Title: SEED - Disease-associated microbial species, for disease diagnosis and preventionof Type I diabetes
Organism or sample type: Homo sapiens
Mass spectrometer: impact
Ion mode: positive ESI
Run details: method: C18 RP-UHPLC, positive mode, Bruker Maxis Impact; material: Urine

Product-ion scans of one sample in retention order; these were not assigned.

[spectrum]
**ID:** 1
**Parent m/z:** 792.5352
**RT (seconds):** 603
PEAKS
157.121: 1.6%
745.175: 1.8%
745.511: 2.2%
789.492: 1.6%
789.846: 1.2%
790.179: 1.4%
790.516: 2.3%
790.855: 2.0%
791.011: 1.1%
792.536: 100.0%

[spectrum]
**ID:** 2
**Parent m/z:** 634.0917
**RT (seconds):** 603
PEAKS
90.977: 12.2%
158.965: 29.6%
226.952: 83.8%
362.921: 8.0%
614.072: 11.8%
614.405: 7.1%
631.019: 6.1%
631.916: 6.2%
632.419: 6.7%
634.088: 100.0%

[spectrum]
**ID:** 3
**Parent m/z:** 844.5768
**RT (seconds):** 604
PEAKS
117.091: 0.6%
447.290: 0.6%
505.331: 0.6%
563.372: 0.7%
679.457: 0.7%
737.495: 0.5%
841.916: 0.6%
844.577: 100.0%

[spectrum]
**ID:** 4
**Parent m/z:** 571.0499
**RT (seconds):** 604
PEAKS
164.923: 0.7%
216.923: 0.6%
226.951: 0.7%
313.199: 0.5%
389.248: 0.5%
438.284: 0.6%
447.287: 0.7%
505.323: 0.5%
569.312: 0.5%
571.050: 100.0%

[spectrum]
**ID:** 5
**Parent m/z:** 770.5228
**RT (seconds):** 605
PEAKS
157.124: 1.9%
226.952: 8.1%
362.928: 1.6%
744.841: 11.7%
745.176: 12.4%
745.506: 9.1%
745.847: 4.5%
746.178: 3.1%
751.244: 1.7%
770.523: 100.0%

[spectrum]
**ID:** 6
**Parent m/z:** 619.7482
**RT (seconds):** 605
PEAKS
158.966: 7.3%
164.920: 8.4%
226.949: 7.8%
343.222: 5.9%
393.970: 10.3%
475.988: 9.3%
540.005: 21.6%
558.013: 8.0%
617.433: 8.3%
619.747: 100.0%

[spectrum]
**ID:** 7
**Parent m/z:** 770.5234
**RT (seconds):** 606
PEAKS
157.122: 1.6%
158.963: 1.2%
226.953: 5.1%
744.842: 9.5%
745.177: 12.4%
745.510: 8.8%
745.844: 4.8%
746.181: 1.7%
751.245: 1.4%
770.523: 100.0%

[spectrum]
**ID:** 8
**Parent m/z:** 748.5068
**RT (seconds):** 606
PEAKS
744.840: 54.1%
745.176: 100.0%
745.511: 65.0%
745.844: 32.0%
746.178: 13.7%
746.512: 4.7%
748.510: 49.2%

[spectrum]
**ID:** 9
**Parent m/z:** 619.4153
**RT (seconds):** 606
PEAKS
164.918: 7.1%
393.970: 6.4%
455.984: 8.6%
475.992: 6.7%
477.988: 12.1%
540.002: 31.5%
558.012: 7.1%
599.396: 6.6%
617.433: 8.6%
619.415: 100.0%

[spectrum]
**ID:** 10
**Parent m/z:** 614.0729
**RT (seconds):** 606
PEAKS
90.977: 6.8%
164.918: 5.7%
218.920: 5.5%
226.953: 9.7%
307.311: 8.2%
308.292: 5.8%
611.422: 10.9%
611.837: 5.7%
612.461: 5.3%
614.071: 100.0%

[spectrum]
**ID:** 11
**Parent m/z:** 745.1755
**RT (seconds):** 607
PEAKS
438.285: 1.7%
725.827: 1.7%
741.500: 4.2%
741.825: 1.3%
741.999: 3.4%
742.157: 1.9%
742.506: 11.4%
743.010: 5.8%
743.509: 3.7%
745.175: 100.0%

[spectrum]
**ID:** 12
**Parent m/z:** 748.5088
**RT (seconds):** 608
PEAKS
744.841: 48.7%
745.175: 86.7%
745.509: 57.1%
745.844: 31.5%
746.177: 11.1%
746.511: 5.3%
746.842: 1.9%
748.509: 100.0%

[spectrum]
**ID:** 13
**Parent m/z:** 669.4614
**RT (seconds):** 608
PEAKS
129.990: 2.5%
158.964: 3.0%
226.951: 7.4%
265.965: 1.7%
666.224: 2.9%
666.443: 5.2%
666.697: 3.2%
667.467: 3.4%
667.932: 4.7%
669.462: 100.0%

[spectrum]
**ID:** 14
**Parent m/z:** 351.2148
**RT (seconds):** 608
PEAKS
90.978: 7.9%
158.963: 7.4%
226.950: 5.3%
333.201: 13.3%
349.187: 19.7%
351.213: 100.0%

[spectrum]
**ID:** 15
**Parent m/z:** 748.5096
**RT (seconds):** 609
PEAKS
157.122: 1.2%
744.841: 35.4%
745.175: 54.8%
745.510: 38.5%
745.845: 20.4%
746.180: 7.1%
746.516: 2.9%
746.843: 1.4%
748.510: 100.0%

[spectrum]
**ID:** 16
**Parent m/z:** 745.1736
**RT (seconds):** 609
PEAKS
157.124: 2.6%
438.286: 1.7%
496.324: 1.7%
679.457: 1.4%
725.499: 1.5%
742.006: 1.5%
742.513: 8.3%
743.011: 5.5%
743.509: 3.2%
745.175: 100.0%

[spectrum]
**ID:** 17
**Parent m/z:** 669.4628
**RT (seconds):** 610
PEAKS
158.963: 4.6%
226.953: 3.6%
265.963: 2.5%
666.202: 2.3%
666.455: 4.7%
666.706: 3.4%
666.949: 3.2%
667.434: 2.2%
667.931: 3.5%
669.463: 100.0%

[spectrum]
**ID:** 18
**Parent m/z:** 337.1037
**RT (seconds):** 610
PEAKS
267.155: 5.1%
335.181: 28.1%
337.104: 100.0%

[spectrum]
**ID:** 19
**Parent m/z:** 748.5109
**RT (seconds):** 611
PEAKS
157.123: 1.2%
744.841: 29.3%
745.175: 48.0%
745.511: 34.7%
745.845: 18.2%
746.178: 7.7%
746.511: 2.8%
746.843: 1.1%
748.510: 100.0%

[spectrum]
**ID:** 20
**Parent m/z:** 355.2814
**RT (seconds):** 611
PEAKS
80.948: 10.7%
90.975: 10.7%
158.964: 7.1%
216.921: 3.3%
217.077: 3.1%
355.280: 100.0%

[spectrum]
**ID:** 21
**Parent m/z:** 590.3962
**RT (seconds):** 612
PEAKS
142.938: 2.8%
226.954: 1.2%
281.294: 1.4%
320.859: 1.1%
389.241: 0.8%
447.290: 0.8%
570.722: 0.9%
587.546: 6.9%
588.575: 3.3%
590.397: 100.0%

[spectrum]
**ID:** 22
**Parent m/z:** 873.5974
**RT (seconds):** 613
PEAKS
117.091: 0.7%
175.133: 0.8%
226.951: 0.7%
563.373: 0.7%
843.568: 1.0%
844.067: 1.0%
844.583: 0.7%
871.582: 0.8%
871.925: 0.7%
873.597: 100.0%

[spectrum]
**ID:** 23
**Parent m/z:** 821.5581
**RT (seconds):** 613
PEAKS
157.122: 1.7%
218.919: 1.8%
226.950: 3.6%
802.878: 7.0%
803.220: 10.8%
803.549: 5.9%
803.884: 2.3%
818.549: 2.2%
819.867: 2.1%
821.554: 100.0%

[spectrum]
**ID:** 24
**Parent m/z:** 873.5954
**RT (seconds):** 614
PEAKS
175.132: 0.6%
226.951: 0.6%
389.248: 1.0%
505.330: 0.7%
563.373: 0.8%
679.452: 0.8%
737.497: 0.6%
871.592: 0.7%
871.924: 0.7%
873.596: 100.0%

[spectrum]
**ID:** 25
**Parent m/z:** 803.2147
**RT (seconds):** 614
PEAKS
226.950: 5.6%
745.174: 3.2%
745.507: 2.7%
799.539: 23.6%
799.856: 3.4%
800.046: 34.7%
800.543: 19.5%
801.047: 5.0%
801.548: 4.4%
803.216: 100.0%

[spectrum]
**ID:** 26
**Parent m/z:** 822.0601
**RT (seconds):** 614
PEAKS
226.952: 3.7%
802.884: 7.5%
803.218: 6.0%
803.547: 6.8%
803.888: 2.7%
819.543: 1.9%
820.297: 2.7%
820.474: 2.5%
820.539: 6.1%
822.057: 100.0%

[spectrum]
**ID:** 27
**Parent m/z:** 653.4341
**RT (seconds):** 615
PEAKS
226.951: 6.0%
243.942: 2.6%
337.103: 100.0%
338.107: 16.0%
339.111: 2.2%
633.424: 2.6%
633.741: 3.1%
651.766: 2.2%
653.437: 43.9%

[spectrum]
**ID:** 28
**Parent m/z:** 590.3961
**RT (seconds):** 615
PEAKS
142.939: 1.3%
216.924: 0.6%
447.290: 0.8%
505.334: 0.7%
587.544: 1.8%
588.578: 2.0%
590.397: 100.0%

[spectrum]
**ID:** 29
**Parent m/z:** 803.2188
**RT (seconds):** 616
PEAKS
226.953: 4.9%
745.175: 3.9%
799.542: 73.7%
799.943: 4.1%
800.044: 84.9%
800.188: 4.7%
800.544: 48.0%
801.045: 16.7%
801.549: 8.5%
803.217: 100.0%

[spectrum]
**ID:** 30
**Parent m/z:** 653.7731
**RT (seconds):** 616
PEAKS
158.963: 3.5%
216.925: 3.9%
226.952: 5.8%
337.103: 100.0%
338.107: 20.1%
633.744: 5.5%
651.426: 3.1%
651.966: 2.5%
652.227: 2.8%
653.771: 44.3%

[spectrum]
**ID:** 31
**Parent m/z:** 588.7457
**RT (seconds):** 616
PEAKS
142.938: 76.0%
216.922: 68.1%
226.952: 58.7%
380.241: 61.4%
389.251: 65.0%
447.292: 100.0%
467.310: 61.8%
496.338: 53.5%
563.365: 64.6%
586.658: 69.3%

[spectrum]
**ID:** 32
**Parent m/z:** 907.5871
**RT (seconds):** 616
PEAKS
226.951: 9.5%
362.926: 4.1%
430.918: 2.6%
872.591: 2.8%
873.068: 2.4%
873.595: 100.0%
874.098: 98.5%
874.599: 57.3%
875.100: 27.1%
875.602: 7.2%

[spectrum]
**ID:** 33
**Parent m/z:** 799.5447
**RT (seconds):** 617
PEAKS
157.122: 1.6%
226.951: 3.4%
744.841: 3.1%
745.174: 2.3%
745.502: 1.8%
775.845: 1.6%
796.257: 2.3%
796.535: 2.3%
797.531: 1.9%
799.541: 100.0%

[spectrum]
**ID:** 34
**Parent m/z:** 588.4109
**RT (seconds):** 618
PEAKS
142.938: 62.5%
158.959: 34.5%
226.957: 36.1%
371.241: 35.9%
389.247: 52.2%
447.287: 100.0%
505.330: 76.4%
563.371: 56.3%
564.386: 35.9%
585.389: 47.3%

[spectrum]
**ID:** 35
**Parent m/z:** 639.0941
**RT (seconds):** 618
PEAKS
90.976: 5.3%
158.964: 10.0%
164.921: 10.9%
226.952: 13.0%
590.725: 5.2%
591.403: 4.9%
618.736: 4.8%
619.076: 6.5%
619.410: 4.7%
639.096: 100.0%

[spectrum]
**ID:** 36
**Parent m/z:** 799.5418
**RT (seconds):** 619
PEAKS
157.121: 2.2%
226.949: 2.8%
744.833: 2.4%
745.174: 2.0%
745.505: 2.1%
795.529: 1.7%
795.854: 1.5%
796.274: 1.5%
796.520: 2.4%
799.541: 100.0%

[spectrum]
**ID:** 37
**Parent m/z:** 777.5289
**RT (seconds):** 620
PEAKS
157.123: 1.4%
226.951: 1.6%
745.841: 1.1%
773.999: 1.4%
774.250: 2.0%
774.507: 1.1%
774.744: 1.3%
775.516: 2.9%
775.841: 2.2%
777.529: 100.0%

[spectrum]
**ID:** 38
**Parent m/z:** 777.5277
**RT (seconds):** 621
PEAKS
157.124: 1.0%
226.952: 1.0%
749.019: 0.5%
774.244: 1.5%
774.503: 1.0%
774.742: 1.0%
774.998: 0.6%
775.506: 0.8%
775.840: 0.6%
777.528: 100.0%

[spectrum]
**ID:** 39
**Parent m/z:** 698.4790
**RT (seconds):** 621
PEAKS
158.964: 4.9%
226.951: 16.5%
669.471: 5.1%
681.446: 2.9%
695.475: 2.4%
695.986: 2.7%
696.198: 2.6%
696.443: 3.8%
696.788: 10.0%
698.482: 100.0%

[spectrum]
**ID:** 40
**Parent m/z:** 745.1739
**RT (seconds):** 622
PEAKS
226.950: 1.0%
409.267: 0.9%
438.285: 1.1%
467.304: 1.2%
496.332: 1.1%
496.828: 0.8%
505.333: 1.0%
679.449: 0.8%
741.481: 0.9%
745.174: 100.0%

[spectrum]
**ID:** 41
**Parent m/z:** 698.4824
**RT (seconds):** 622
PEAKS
158.965: 5.9%
226.950: 17.1%
669.472: 3.7%
681.460: 2.2%
682.698: 4.6%
696.195: 2.8%
696.387: 2.2%
696.469: 2.1%
696.786: 7.1%
698.483: 100.0%

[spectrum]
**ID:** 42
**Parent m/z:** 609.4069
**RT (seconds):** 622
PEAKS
129.989: 1.8%
158.960: 2.7%
164.917: 2.1%
216.920: 2.9%
226.947: 2.5%
590.058: 6.2%
590.385: 4.2%
590.730: 3.3%
607.397: 1.7%
609.408: 100.0%

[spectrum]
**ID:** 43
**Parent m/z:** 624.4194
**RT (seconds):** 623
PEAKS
90.976: 2.9%
158.965: 7.6%
216.924: 10.4%
226.950: 13.5%
477.990: 5.4%
540.001: 13.8%
558.015: 3.1%
621.415: 8.4%
622.023: 100.0%
624.421: 36.1%

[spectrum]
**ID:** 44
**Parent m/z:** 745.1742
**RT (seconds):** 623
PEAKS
226.949: 0.9%
409.263: 1.1%
438.287: 1.4%
467.305: 1.4%
496.329: 1.2%
496.831: 0.8%
525.344: 0.8%
554.367: 0.9%
737.493: 0.8%
745.173: 100.0%

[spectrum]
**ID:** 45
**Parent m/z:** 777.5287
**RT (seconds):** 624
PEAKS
157.122: 1.1%
774.258: 0.6%
774.752: 0.6%
777.528: 100.0%

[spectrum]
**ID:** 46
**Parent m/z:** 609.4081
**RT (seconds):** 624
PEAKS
90.977: 1.2%
158.965: 1.1%
226.951: 1.3%
265.959: 1.6%
389.249: 1.2%
590.060: 2.2%
590.387: 0.9%
607.475: 0.9%
607.724: 0.8%
609.408: 100.0%

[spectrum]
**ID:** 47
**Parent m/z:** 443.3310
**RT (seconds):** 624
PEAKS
158.963: 2.3%
441.326: 3.3%
443.332: 100.0%

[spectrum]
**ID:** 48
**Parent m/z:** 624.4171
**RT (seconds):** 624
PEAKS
158.964: 7.0%
216.922: 5.9%
226.951: 14.7%
475.991: 4.2%
477.981: 6.2%
540.001: 10.1%
621.409: 6.3%
622.024: 100.0%
622.416: 2.6%
624.417: 40.9%

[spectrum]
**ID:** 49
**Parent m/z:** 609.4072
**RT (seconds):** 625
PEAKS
90.976: 0.6%
129.987: 1.0%
158.965: 0.9%
226.952: 1.1%
389.243: 0.6%
447.283: 0.7%
606.440: 1.2%
607.738: 0.8%
607.907: 0.8%
609.408: 100.0%

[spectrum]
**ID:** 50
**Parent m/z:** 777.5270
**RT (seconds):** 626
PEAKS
157.120: 0.9%
774.253: 0.6%
774.510: 0.5%
775.173: 0.7%
775.245: 0.7%
775.848: 0.7%
777.528: 100.0%

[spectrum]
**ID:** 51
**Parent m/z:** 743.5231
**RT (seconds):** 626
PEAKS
226.951: 49.5%
265.962: 45.8%
380.241: 45.9%
739.994: 47.4%
740.240: 100.0%
740.489: 99.1%
740.739: 40.6%
741.147: 44.9%
741.226: 70.0%
741.483: 90.1%

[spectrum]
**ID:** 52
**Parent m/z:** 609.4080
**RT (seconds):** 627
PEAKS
129.988: 0.5%
158.965: 0.6%
226.954: 0.7%
438.285: 0.6%
447.289: 0.7%
505.329: 0.8%
609.409: 100.0%

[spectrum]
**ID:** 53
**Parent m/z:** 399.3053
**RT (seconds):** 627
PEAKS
129.987: 4.9%
205.082: 1.9%
265.975: 2.0%
397.292: 2.9%
399.305: 100.0%

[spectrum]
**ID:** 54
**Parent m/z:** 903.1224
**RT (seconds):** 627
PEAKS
226.948: 1.4%
505.327: 0.6%
563.370: 0.6%
621.415: 0.8%
795.541: 0.8%
900.612: 0.9%
900.944: 1.1%
901.270: 1.0%
901.608: 4.8%
903.117: 100.0%

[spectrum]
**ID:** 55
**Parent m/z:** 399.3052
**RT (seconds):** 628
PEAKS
85.998: 2.5%
90.978: 2.3%
129.987: 7.2%
399.305: 100.0%

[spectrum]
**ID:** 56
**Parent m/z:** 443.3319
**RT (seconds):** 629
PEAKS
129.987: 3.3%
441.311: 2.4%
443.332: 100.0%

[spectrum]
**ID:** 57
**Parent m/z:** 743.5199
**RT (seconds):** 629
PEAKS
226.951: 43.8%
409.266: 45.2%
496.327: 38.3%
739.993: 51.3%
740.244: 100.0%
740.493: 70.2%
740.737: 52.0%
740.975: 58.1%
741.232: 67.9%
741.476: 63.5%

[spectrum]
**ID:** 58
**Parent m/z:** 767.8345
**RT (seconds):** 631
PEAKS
226.950: 38.5%
744.837: 79.2%
745.174: 100.0%
745.507: 56.8%
745.844: 29.8%
764.184: 29.9%
764.521: 44.4%
765.511: 42.6%
765.843: 43.1%
766.176: 31.0%

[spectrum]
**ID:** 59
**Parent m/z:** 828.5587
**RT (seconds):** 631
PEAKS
157.121: 3.1%
216.920: 2.8%
226.951: 9.0%
352.898: 3.6%
802.888: 2.9%
803.213: 7.6%
803.554: 3.5%
803.875: 2.7%
809.783: 2.6%
828.560: 100.0%

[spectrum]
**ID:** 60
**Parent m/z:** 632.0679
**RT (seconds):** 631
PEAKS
90.976: 9.6%
158.964: 24.9%
226.952: 64.7%
609.407: 100.0%
609.743: 96.7%
610.076: 51.0%
610.414: 20.0%
610.748: 8.1%
629.083: 13.3%
629.422: 7.2%

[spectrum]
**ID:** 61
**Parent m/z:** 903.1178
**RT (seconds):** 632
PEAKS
117.092: 0.7%
226.950: 0.9%
505.330: 0.8%
621.410: 0.8%
679.452: 0.8%
795.536: 0.6%
900.939: 0.6%
901.271: 0.6%
901.608: 2.2%
903.118: 100.0%

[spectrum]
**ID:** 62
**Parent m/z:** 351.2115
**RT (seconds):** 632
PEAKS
90.976: 5.5%
158.966: 6.0%
216.921: 5.5%
333.197: 7.7%
349.197: 22.3%
351.212: 100.0%

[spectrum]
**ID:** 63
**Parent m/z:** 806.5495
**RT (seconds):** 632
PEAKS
226.951: 5.0%
787.772: 2.7%
802.880: 19.1%
803.215: 34.1%
803.549: 27.4%
803.885: 13.0%
804.208: 5.4%
804.529: 4.8%
804.858: 3.0%
806.550: 100.0%

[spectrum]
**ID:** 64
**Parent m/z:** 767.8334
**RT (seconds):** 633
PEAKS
226.950: 38.8%
744.840: 100.0%
745.171: 96.6%
745.508: 67.3%
745.840: 49.0%
764.183: 59.9%
764.519: 91.0%
764.852: 66.9%
765.507: 57.4%
765.842: 54.5%

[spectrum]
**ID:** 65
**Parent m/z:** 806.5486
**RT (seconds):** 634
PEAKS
226.951: 2.4%
787.765: 2.1%
788.011: 1.8%
802.882: 10.7%
803.215: 20.7%
803.550: 15.7%
803.881: 7.8%
804.209: 3.0%
804.526: 2.5%
806.548: 100.0%

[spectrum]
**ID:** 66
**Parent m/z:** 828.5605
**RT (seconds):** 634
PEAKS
157.122: 3.8%
158.964: 3.1%
216.922: 4.1%
226.950: 10.9%
352.894: 3.6%
802.873: 3.7%
803.214: 6.3%
803.549: 5.5%
803.883: 5.5%
828.561: 100.0%

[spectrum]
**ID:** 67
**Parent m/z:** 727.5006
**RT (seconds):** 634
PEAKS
216.921: 5.5%
226.951: 9.7%
707.222: 4.4%
707.465: 4.8%
708.204: 4.0%
708.457: 4.0%
725.483: 9.8%
725.818: 4.7%
725.865: 4.3%
727.502: 100.0%

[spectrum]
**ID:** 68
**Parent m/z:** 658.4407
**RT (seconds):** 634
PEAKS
158.964: 8.3%
216.920: 9.9%
226.949: 9.6%
609.409: 5.8%
609.744: 8.4%
610.078: 12.0%
638.081: 7.2%
638.417: 6.4%
656.431: 6.4%
658.438: 100.0%

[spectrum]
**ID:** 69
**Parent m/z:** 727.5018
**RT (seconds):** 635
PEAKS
216.925: 3.8%
226.950: 9.6%
707.214: 4.3%
707.471: 3.9%
707.961: 3.9%
708.459: 4.2%
725.480: 6.3%
725.818: 3.8%
725.861: 4.0%
727.500: 100.0%

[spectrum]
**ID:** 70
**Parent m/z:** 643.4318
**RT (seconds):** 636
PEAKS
158.965: 10.6%
216.924: 9.2%
226.952: 20.7%
623.403: 7.6%
623.746: 8.1%
624.084: 8.1%
640.401: 5.7%
641.436: 5.2%
641.654: 5.8%
643.429: 100.0%

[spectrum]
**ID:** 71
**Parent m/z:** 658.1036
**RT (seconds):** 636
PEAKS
158.966: 10.0%
216.920: 11.4%
218.920: 8.7%
226.949: 17.3%
609.414: 7.7%
609.740: 17.5%
610.076: 7.8%
638.099: 7.1%
638.412: 7.2%
658.105: 100.0%

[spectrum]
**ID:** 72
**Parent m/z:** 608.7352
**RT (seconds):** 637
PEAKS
90.976: 8.0%
129.987: 6.6%
142.937: 4.6%
158.964: 5.5%
200.954: 5.1%
226.946: 9.7%
265.961: 10.6%
605.415: 5.0%
606.437: 4.3%
608.737: 100.0%

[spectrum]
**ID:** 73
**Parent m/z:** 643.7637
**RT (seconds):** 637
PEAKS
142.939: 4.5%
158.964: 6.1%
164.919: 4.0%
216.922: 5.2%
226.949: 8.9%
390.846: 3.8%
623.401: 3.8%
623.736: 5.4%
641.439: 5.3%
643.764: 100.0%

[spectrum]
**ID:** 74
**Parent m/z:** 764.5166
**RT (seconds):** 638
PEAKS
216.921: 5.9%
226.950: 15.1%
744.835: 29.2%
745.172: 43.1%
745.503: 26.4%
745.842: 10.2%
761.765: 6.9%
761.997: 5.8%
762.502: 6.6%
764.519: 100.0%

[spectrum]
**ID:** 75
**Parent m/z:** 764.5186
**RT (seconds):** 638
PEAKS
216.922: 5.5%
226.950: 13.4%
744.836: 29.9%
745.172: 29.4%
745.508: 20.1%
745.842: 8.9%
762.010: 8.0%
762.252: 6.0%
762.502: 7.1%
764.519: 100.0%

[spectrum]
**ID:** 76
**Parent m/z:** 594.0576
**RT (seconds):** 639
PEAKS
90.976: 6.1%
129.987: 8.1%
158.964: 10.7%
216.921: 4.5%
226.947: 11.5%
256.954: 4.0%
591.391: 7.0%
594.059: 100.0%

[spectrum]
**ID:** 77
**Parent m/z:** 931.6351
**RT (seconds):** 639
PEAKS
90.978: 1.4%
215.146: 1.4%
226.950: 2.9%
430.912: 1.2%
679.451: 2.0%
901.603: 1.8%
902.109: 2.4%
902.607: 5.6%
903.117: 3.5%
931.633: 100.0%

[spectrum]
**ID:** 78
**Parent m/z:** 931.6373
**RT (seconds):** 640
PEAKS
158.963: 1.3%
226.951: 2.5%
505.337: 0.8%
621.417: 0.8%
795.538: 1.0%
902.616: 1.5%
903.112: 1.0%
903.616: 0.9%
929.655: 0.8%
931.635: 100.0%

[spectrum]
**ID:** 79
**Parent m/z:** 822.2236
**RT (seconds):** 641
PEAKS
226.948: 7.7%
799.525: 3.8%
799.855: 4.6%
800.193: 3.4%
802.886: 4.6%
803.212: 3.5%
803.536: 3.3%
820.302: 3.6%
820.533: 3.6%
822.227: 100.0%

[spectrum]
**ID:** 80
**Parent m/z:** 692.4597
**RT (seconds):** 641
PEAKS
90.974: 9.2%
158.962: 9.6%
216.922: 33.0%
226.951: 62.3%
352.892: 10.7%
420.881: 8.2%
672.781: 8.0%
689.175: 7.3%
689.433: 11.1%
692.462: 100.0%

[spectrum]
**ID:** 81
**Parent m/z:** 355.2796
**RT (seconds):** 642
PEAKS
80.947: 4.5%
90.977: 12.6%
158.961: 4.3%
216.922: 3.6%
217.080: 8.1%
226.948: 3.8%
355.280: 100.0%

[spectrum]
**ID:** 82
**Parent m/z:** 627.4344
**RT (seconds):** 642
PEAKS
90.978: 22.6%
158.963: 62.6%
216.922: 84.1%
226.949: 100.0%
389.247: 27.1%
438.281: 22.6%
447.289: 35.0%
505.331: 28.2%
563.375: 30.5%
621.409: 39.2%

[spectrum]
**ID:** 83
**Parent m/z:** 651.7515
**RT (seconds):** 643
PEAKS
158.964: 7.1%
226.949: 11.0%
337.102: 100.0%
338.107: 22.8%
628.755: 86.5%
629.089: 94.2%
629.424: 53.5%
629.761: 28.7%
648.428: 11.6%
648.676: 6.0%

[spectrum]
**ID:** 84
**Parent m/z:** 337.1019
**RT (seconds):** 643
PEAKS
335.181: 27.1%
337.101: 100.0%

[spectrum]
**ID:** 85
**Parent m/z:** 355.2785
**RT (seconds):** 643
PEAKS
80.948: 5.3%
82.946: 3.0%
90.977: 17.4%
158.965: 6.9%
217.081: 5.7%
226.950: 3.1%
353.197: 2.9%
355.280: 100.0%

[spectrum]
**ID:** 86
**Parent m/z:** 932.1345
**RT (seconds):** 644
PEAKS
215.142: 0.7%
226.948: 0.7%
265.958: 0.6%
505.330: 0.7%
563.373: 1.0%
679.450: 0.8%
737.485: 0.6%
795.538: 0.7%
930.623: 2.6%
932.136: 100.0%

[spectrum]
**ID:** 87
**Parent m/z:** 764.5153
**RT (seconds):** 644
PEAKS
158.965: 2.2%
216.921: 3.0%
226.951: 8.8%
744.839: 7.3%
745.169: 8.1%
745.508: 4.5%
745.833: 2.4%
761.997: 3.4%
762.249: 2.2%
764.519: 100.0%

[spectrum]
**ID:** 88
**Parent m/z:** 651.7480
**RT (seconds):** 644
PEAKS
226.950: 9.7%
337.102: 77.1%
338.105: 13.1%
628.753: 100.0%
629.088: 80.2%
629.423: 57.7%
629.757: 28.0%
630.094: 8.3%
648.430: 8.0%
648.933: 8.7%

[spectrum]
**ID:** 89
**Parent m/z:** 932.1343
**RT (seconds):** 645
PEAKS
117.091: 0.6%
226.951: 1.2%
447.292: 0.8%
563.372: 0.7%
621.412: 0.7%
679.453: 0.7%
737.497: 0.6%
795.535: 0.7%
930.628: 1.8%
932.136: 100.0%

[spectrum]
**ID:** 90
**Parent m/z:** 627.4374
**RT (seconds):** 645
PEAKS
90.975: 20.0%
158.964: 31.9%
216.921: 60.1%
226.949: 100.0%
380.242: 18.6%
389.249: 22.7%
447.288: 33.9%
505.331: 24.2%
563.370: 22.6%
621.406: 27.7%

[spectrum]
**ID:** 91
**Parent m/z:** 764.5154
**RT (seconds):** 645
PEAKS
158.962: 2.2%
216.921: 2.0%
226.950: 5.6%
744.836: 4.2%
744.978: 2.0%
745.164: 3.3%
745.505: 2.8%
761.752: 2.6%
762.005: 2.1%
764.517: 100.0%

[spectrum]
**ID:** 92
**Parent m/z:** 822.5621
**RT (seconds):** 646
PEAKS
216.922: 3.3%
226.951: 4.1%
764.860: 2.1%
799.531: 3.7%
799.858: 3.7%
819.187: 2.0%
820.295: 2.6%
820.545: 2.8%
821.036: 2.5%
822.560: 100.0%

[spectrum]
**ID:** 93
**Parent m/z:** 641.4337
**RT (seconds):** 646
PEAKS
216.921: 46.2%
226.950: 60.0%
331.209: 37.8%
389.251: 46.5%
447.288: 72.1%
505.329: 64.7%
563.371: 61.8%
621.409: 100.0%
638.417: 45.5%
639.423: 38.9%

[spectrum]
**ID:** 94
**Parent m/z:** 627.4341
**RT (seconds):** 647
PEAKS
158.962: 47.3%
216.922: 85.2%
226.950: 100.0%
389.244: 21.2%
438.282: 45.5%
447.289: 32.2%
467.305: 40.6%
505.329: 36.2%
563.367: 44.0%
621.414: 32.9%

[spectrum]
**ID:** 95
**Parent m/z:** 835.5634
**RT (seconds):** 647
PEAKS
158.962: 4.0%
226.951: 12.7%
294.936: 2.0%
362.921: 6.0%
430.907: 6.2%
467.300: 2.1%
814.541: 1.8%
833.544: 4.2%
833.887: 4.7%
835.565: 100.0%

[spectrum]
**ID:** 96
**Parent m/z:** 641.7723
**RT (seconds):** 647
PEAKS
158.963: 46.0%
226.951: 100.0%
389.245: 91.1%
447.286: 47.0%
505.326: 50.3%
563.376: 47.0%
621.407: 92.7%
638.749: 38.2%
639.088: 83.3%
639.403: 49.7%

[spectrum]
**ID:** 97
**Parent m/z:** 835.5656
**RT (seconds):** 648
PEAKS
90.976: 1.2%
157.121: 1.8%
158.963: 2.0%
226.951: 9.9%
294.936: 1.6%
362.921: 4.0%
430.907: 3.2%
833.543: 3.6%
833.884: 4.7%
835.567: 100.0%

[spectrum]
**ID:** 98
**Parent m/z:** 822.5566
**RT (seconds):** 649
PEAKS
226.948: 4.9%
800.194: 1.9%
803.219: 2.2%
818.875: 3.6%
819.203: 2.5%
819.549: 3.9%
819.877: 1.8%
820.196: 1.7%
820.529: 4.0%
822.559: 100.0%

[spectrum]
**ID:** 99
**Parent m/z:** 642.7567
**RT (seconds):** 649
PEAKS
175.131: 12.6%
226.951: 22.8%
389.247: 20.5%
409.261: 15.5%
447.288: 23.2%
505.333: 21.3%
563.375: 13.8%
621.417: 13.0%
622.411: 13.2%
642.756: 100.0%

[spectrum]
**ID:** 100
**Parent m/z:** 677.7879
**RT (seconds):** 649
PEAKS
226.952: 19.6%
337.102: 54.6%
365.133: 97.0%
366.135: 28.1%
629.088: 25.0%
629.423: 15.0%
674.937: 21.6%
675.184: 21.6%
675.442: 22.6%
677.784: 100.0%
